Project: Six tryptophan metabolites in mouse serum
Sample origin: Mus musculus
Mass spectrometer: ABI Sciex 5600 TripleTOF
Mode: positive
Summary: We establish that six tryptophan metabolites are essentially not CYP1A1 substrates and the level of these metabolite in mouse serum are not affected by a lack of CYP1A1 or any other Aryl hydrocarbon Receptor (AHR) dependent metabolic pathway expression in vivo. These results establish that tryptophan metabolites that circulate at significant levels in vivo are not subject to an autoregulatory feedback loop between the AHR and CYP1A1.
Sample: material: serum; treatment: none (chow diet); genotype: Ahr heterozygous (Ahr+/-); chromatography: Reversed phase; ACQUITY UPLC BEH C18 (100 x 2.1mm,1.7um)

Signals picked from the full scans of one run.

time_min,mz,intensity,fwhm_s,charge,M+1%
6.91,509.2563,1.0e3,16,-,-
6.95,347.2034,2.3e3,16,1,17
6.99,109.1005,2.4e3,10,-,-
6.99,167.1038,1.5e3,10,-,-
7.04,267.1201,1.3e3,10,-,-
7.08,539.3029,2.4e3,10,-,-
7.17,465.2660,4.6e3,13,1,24
7.17,460.3094,1.3e3,10,-,-
7.30,391.2291,2.5e3,13,1,21
7.34,211.0939,7.4e4,10,-,-
7.34,171.1012,6.8e4,10,-,-
7.34,125.0957,4.0e4,10,-,-
7.34,153.0906,7.0e3,13,-,-
7.34,283.0497,5.5e3,13,-,-
7.34,583.3273,2.0e3,16,-,-
7.34,321.1299,1.7e3,16,-,-
7.47,313.1622,1.0e4,8,-,-
7.47,509.2923,3.4e3,13,1,31
7.47,311.1450,3.3e3,8,-,-
7.47,195.0993,3.3e3,10,-,-
7.47,273.1695,2.5e3,16,-,-
7.56,255.1201,5.8e4,16,1,11
7.56,215.1277,2.7e4,16,-,-
7.56,233.1380,9.4e3,10,-,-
7.56,509.2327,4.2e3,10,-,-
7.56,518.1794,4.0e3,8,-,-
7.56,327.0763,3.6e3,10,-,-
7.56,269.1365,1.9e3,8,-,-
7.56,277.1015,1.7e3,16,-,-
7.56,278.1956,1.5e3,10,-,-
7.60,983.5781,1.4e3,13,-,-
7.64,435.2552,2.6e3,16,1,24
7.69,313.1621,6.2e3,8,-,-
7.69,273.1694,4.0e3,8,-,-
7.69,553.3189,2.4e3,10,-,-
7.73,977.4913,1.6e4,8,1,10
7.73,977.7414,1.1e4,8,-,-
7.73,977.9927,6.7e3,8,-,-
7.73,983.2355,4.7e3,13,-,-
7.73,978.2440,3.3e3,8,-,-
